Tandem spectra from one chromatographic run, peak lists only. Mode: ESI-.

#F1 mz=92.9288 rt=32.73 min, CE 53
50.798		65
51.624		60
65.014		100
78.625		73

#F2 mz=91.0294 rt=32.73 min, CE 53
66.479		95
66.502		89
80.274		100

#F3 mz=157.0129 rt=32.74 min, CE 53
58.714		58
61.087		73
89.025		100
90.926		69
104.821		76
131.540		65

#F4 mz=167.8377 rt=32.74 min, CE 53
59.776		33
62.583		33
73.693		35
75.042		35
80.089		37
94.481		45
132.869		100
141.500		38
164.633		38

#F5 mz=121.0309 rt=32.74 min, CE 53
66.852		72
89.600		77
92.512		66
102.698		77
116.673		84
116.899		77
121.031		100

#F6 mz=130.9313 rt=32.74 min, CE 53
56.058		81
59.698		82
85.540		81
86.465		100
120.337		96

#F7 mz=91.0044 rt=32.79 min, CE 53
62.059		100
62.770		74
80.494		89
83.059		96

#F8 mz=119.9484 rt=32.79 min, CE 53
51.189		3
60.822		3
61.988		100
82.563		3
87.154		4
91.839		4

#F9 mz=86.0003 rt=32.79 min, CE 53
63.889		16
86.000		100

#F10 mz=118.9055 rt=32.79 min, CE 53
57.080		72
57.191		66
59.563		73
79.285		69
86.638		84
90.612		73
90.699		86
93.831		100
99.007		80
102.106		96
104.212		93

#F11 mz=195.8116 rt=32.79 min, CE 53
57.536		28
58.648		30
62.662		21
84.799		27
95.503		27
113.099		30
150.666		27
152.738		30
160.843		100
188.674		30

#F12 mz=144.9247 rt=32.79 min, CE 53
50.062		68
50.603		71
57.182		73
69.294		79
88.931		100
103.370		79
108.844		81

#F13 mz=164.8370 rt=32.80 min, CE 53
60.455		92
126.065		100

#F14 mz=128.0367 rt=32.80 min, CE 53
52.680		70
54.208		63
55.475		74
66.026		69
70.854		71
76.406		74
80.774		72
80.822		67
81.713		71
84.713		67
85.560		86
122.578		100

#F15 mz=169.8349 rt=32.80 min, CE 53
52.083		39
53.017		43
79.928		42
134.867		100

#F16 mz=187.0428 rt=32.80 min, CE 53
56.514		83
59.514		95
72.983		97
75.979		88
84.857		100
125.769		96

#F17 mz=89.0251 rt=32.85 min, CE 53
69.076		1
71.014		5
87.010		2
89.025		100

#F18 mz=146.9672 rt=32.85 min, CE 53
61.988		100
76.592		2
78.647		2

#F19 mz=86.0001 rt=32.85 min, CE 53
50.951		85
54.081		81
68.888		87
69.076		80
70.089		92
75.983		93
76.896		94
78.924		100
82.009		87

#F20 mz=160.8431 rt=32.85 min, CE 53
53.557		63
64.032		67
67.126		67
69.286		59
101.270		71
160.843		100

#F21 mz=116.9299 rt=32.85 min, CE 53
59.306		16
75.480		19
77.952		19
91.306		19
95.543		20
96.709		18
99.927		100
116.930		74

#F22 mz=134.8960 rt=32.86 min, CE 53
99.927		40
129.146		24
134.896		100

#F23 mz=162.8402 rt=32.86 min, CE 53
54.066		27
61.988		69
91.976		39
162.840		100

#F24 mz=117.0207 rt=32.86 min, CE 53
56.780		14
61.522		13
99.927		100
105.561		15
106.177		15

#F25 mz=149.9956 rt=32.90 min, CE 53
52.704		41
55.750		40
57.703		46
58.229		43
59.306		39
72.816		45
74.673		43
77.371		48
106.006		64
109.766		46
115.206		61
149.996		100

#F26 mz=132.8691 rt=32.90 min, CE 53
72.897		21
91.973		27
91.979		23
132.869		100

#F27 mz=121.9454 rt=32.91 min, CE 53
59.765		13
61.988		100
70.040		13
76.317		12
76.616		13
97.110		16

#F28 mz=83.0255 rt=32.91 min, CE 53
52.397		35
58.000		33
58.279		33
62.631		41
63.310		38
70.123		35
83.026		100

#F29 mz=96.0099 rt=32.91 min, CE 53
50.003		31
51.518		29
56.294		31
59.197		33
68.014		100
87.271		32

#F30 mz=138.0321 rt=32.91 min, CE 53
61.847		87
63.666		75
65.684		85
67.128		92
84.777		93
89.608		100
92.543		98
107.355		88

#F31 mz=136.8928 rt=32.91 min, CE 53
56.514		66
62.567		86
98.877		97
101.520		86
123.921		100

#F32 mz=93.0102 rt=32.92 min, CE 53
51.980		49
66.344		64
93.010		100

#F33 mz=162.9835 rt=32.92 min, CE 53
61.988		100
91.975		93
125.948		84

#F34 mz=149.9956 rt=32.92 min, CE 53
53.922		66
56.564		66
58.975		65
66.622		67
80.209		100
111.368		80
144.599		86

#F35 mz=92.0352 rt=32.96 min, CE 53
56.317		24
59.521		20
59.598		22
79.574		28
82.847		27
92.036		100

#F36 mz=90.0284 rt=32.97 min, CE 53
50.977		22
64.232		25
67.591		26
82.604		24
90.028		100

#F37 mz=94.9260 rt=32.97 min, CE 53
60.365		74
65.891		75
66.492		79
70.435		79
85.288		79
90.558		88
94.926		100

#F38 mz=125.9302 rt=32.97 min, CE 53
50.223		78
70.253		81
101.106		92
125.930		100

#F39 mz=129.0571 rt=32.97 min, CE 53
59.189		42
61.257		38
66.841		41
71.586		41
84.944		100
123.754		51

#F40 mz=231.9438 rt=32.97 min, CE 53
52.050		37
61.988		100
84.975		51
178.032		50

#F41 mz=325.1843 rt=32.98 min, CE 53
79.958		61
79.970		31
91.976		42
119.052		41
183.013		100
199.215		43
325.183		86

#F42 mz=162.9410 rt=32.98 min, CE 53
51.080		77
53.675		87
77.530		93
83.130		84
85.468		94
92.490		100

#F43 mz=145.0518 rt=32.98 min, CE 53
50.438		48
50.994		49
61.312		54
62.811		55
63.231		55
85.337		62
91.975		100
92.475		61
112.306		61
124.934		64
141.710		65

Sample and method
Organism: Rattus norvegicus
MS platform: Thermo Q Exactive Orbitrap
Preparation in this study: Serum (100 µL) extracted with cold methanol/acetone/acetonitrile (1:1:1), dried, reconstituted in methanol/acetonitrile; ZIC-HILIC LC-HRMS on Q Exactive Orbitrap, data-dependent MS2, Compound Discoverer.
Sample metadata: time: 3 weeks treatment; dose: 15 mg/kg/day; material: serum; treatment: fluoxetine; health: chronic social isolation (depression model)
Project: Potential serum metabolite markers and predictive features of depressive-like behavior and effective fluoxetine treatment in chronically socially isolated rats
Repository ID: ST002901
